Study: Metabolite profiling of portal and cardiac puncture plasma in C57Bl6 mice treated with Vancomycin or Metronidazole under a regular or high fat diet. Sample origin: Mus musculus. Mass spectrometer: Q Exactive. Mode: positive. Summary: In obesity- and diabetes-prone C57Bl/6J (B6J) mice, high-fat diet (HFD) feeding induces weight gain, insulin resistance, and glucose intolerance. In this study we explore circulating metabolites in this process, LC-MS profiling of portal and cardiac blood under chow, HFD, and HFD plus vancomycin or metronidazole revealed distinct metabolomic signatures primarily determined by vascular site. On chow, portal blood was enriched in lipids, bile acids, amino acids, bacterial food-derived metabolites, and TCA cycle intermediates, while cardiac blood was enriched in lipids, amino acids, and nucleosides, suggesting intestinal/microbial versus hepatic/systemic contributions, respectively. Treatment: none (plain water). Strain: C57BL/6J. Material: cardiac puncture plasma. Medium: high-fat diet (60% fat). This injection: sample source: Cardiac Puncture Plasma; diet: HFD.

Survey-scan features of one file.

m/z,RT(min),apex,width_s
114.066,6.57,4.9e7,3
354.182,6.59,5.3e6,3
86.950,6.64,3.7e6,1
205.096,6.65,2.8e7,3
188.069,6.66,1.3e7,3
86.949,6.66,5.8e6,3
782.562,6.66,1.7e8,3
86.950,6.66,6.3e6,3
780.547,6.67,4.2e6,3
86.948,6.67,4.2e6,3
768.582,6.68,3.3e6,3
784.576,6.69,6.8e7,4
87.396,6.70,5.4e6,1
87.508,6.70,3.1e6,2
87.398,6.70,9.4e6,1
87.509,6.70,4.4e6,2
429.315,6.70,4.0e6,3
786.593,6.71,2.5e8,3
87.398,6.71,8.9e6,3
87.396,6.71,6.8e6,2
87.509,6.71,4.1e6,2
772.578,6.72,4.5e6,4
84.282,6.73,5.3e6,1
87.398,6.73,4.7e6,1
84.283,6.75,9.9e6,1
756.547,6.75,7.0e6,6
84.395,6.75,5.3e6,5
84.395,6.76,4.9e6,1
758.562,6.77,3.2e8,5
84.283,6.77,1.2e7,3
84.282,6.77,8.7e6,3
84.393,6.77,4.0e6,5
74.096,6.77,2.8e6,2
84.283,6.78,1.0e7,2
762.589,6.79,1.1e7,6
732.548,6.79,9.7e6,3
746.599,6.79,3.4e6,4
730.532,6.79,2.9e6,3
158.091,6.80,2.9e6,2
734.563,6.80,3.3e7,3
74.096,6.80,6.2e6,2
166.085,6.83,8.0e7,2
166.085,6.85,9.8e7,2
120.080,6.85,2.1e7,3
79.021,6.85,7.7e6,2
173.129,6.85,3.9e6,3
74.096,6.86,9.7e6,4
174.135,6.86,3.8e7,3
128.130,6.86,5.3e6,3
74.096,6.89,1.2e7,2
74.096,6.91,1.4e7,2
79.021,6.92,6.3e6,2
165.054,6.95,4.5e6,1
165.054,6.96,5.4e6,2
182.080,6.97,3.7e7,3
136.075,6.97,3.6e6,3
172.145,6.97,2.8e6,4
171.148,6.98,4.2e8,2
72.080,6.98,3.3e6,2
193.130,6.98,1.0e8,5
363.270,6.98,2.2e7,5
341.288,6.98,3.6e6,3
74.096,7.01,1.5e7,1
74.096,7.03,1.5e7,2
79.021,7.04,6.3e6,1
102.127,7.04,2.8e6,25
132.101,7.05,1.2e7,1
86.096,7.05,4.2e6,1
79.021,7.07,6.2e6,5
86.096,7.08,2.0e7,3
132.101,7.09,1.2e8,3
176.065,7.09,4.7e6,4
86.096,7.11,2.0e7,3
74.096,7.12,2.0e7,1
74.096,7.13,2.2e7,2
150.057,7.13,6.5e6,1
74.096,7.14,2.3e7,2
133.031,7.16,5.6e6,1
785.646,7.17,6.8e6,5
150.057,7.17,3.6e7,4
133.031,7.18,5.7e6,2
79.021,7.18,5.3e6,1
284.242,7.19,7.2e6,4
79.021,7.20,5.4e6,1
132.101,7.20,6.0e7,2
86.096,7.21,1.2e7,1
787.661,7.21,4.3e6,6
74.096,7.21,1.3e7,4
132.101,7.22,7.6e7,2
86.096,7.22,1.5e7,4
176.065,7.22,3.8e6,4
74.096,7.25,1.2e7,1
731.600,7.25,3.2e6,5
79.021,7.26,5.0e6,2
74.096,7.26,1.3e7,1
74.096,7.27,1.3e7,1
74.096,7.28,1.3e7,1
74.096,7.30,1.1e7,1
703.568,7.31,3.4e7,4
74.096,7.31,1.2e7,3
